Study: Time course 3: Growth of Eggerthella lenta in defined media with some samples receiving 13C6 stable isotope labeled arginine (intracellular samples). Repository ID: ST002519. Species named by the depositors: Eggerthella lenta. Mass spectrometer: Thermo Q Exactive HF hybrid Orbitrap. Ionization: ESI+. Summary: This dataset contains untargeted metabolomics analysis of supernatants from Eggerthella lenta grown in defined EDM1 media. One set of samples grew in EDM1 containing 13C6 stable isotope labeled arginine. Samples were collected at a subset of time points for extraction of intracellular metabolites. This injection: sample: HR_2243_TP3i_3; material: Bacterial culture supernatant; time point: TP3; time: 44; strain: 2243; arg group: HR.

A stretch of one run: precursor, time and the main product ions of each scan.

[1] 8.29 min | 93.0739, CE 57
mz,intensity
89.958,999
66.064,877
72.111,874
87.494,820

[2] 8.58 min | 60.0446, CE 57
mz,intensity
60.045,999

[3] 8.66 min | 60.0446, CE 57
mz,intensity
60.045,999
60.056,128
60.081,17

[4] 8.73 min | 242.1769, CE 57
mz,intensity
74.079,999
122.097,374
121.088,220
242.177,198

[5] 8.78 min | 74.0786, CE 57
mz,intensity
74.079,999
72.063,19
56.050,9
57.052,8
56.013,7

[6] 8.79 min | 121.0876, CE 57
mz,intensity
74.079,999
121.088,125

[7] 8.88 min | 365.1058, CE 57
mz,intensity
365.106,999
91.272,11

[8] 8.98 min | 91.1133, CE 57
mz,intensity
91.113,999
74.087,82
56.013,10
65.039,6

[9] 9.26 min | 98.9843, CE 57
mz,intensity
98.984,999
99.092,6

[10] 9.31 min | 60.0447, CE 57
mz,intensity
60.045,999
60.056,175
60.081,17
58.862,12
59.169,12
59.896,11

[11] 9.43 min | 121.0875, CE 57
mz,intensity
74.079,999
121.088,118

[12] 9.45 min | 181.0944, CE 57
mz,intensity
74.079,999
61.059,286
121.088,226
135.114,87
164.113,61
76.094,31
117.104,27

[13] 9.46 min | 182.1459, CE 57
mz,intensity
74.079,999
75.076,273
62.056,254
121.088,200
61.059,138
136.111,79
75.085,77
122.084,56
165.109,55
135.115,38
76.094,33
122.093,28
118.101,26
164.112,21

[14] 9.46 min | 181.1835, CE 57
mz,intensity
74.079,999
61.059,274
121.088,199
135.115,79
164.113,73
76.094,32
117.104,28

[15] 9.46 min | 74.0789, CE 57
mz,intensity
74.079,999
72.063,20
56.050,19
57.034,8

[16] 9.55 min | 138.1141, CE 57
mz,intensity
74.079,999
121.088,173
120.104,21

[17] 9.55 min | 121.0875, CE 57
mz,intensity
74.079,999
121.088,115

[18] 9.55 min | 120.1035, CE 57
mz,intensity
74.079,999
73.075,111
120.104,95
102.093,45

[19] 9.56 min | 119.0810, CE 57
mz,intensity
73.075,999
74.079,480
72.072,91
101.090,59
91.055,40
96.053,27

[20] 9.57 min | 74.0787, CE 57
mz,intensity
74.079,999
72.063,18

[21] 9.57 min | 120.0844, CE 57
mz,intensity
74.079,999
73.075,119
102.093,48

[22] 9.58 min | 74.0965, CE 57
mz,intensity
72.063,999

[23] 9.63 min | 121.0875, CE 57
mz,intensity
74.079,999
121.088,105

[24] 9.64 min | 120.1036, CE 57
mz,intensity
74.079,999
120.103,107
73.075,93
102.093,48

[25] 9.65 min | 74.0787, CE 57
mz,intensity
74.079,999
72.063,18
56.050,7

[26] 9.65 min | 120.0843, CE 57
mz,intensity
74.079,999
73.075,99
102.093,52
120.083,23

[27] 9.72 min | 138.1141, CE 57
mz,intensity
74.079,999
121.088,194
120.103,28

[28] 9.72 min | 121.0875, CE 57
mz,intensity
74.079,999
121.087,133

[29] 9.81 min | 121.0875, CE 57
mz,intensity
74.079,999
121.088,130

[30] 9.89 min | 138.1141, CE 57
mz,intensity
74.079,999
121.088,171
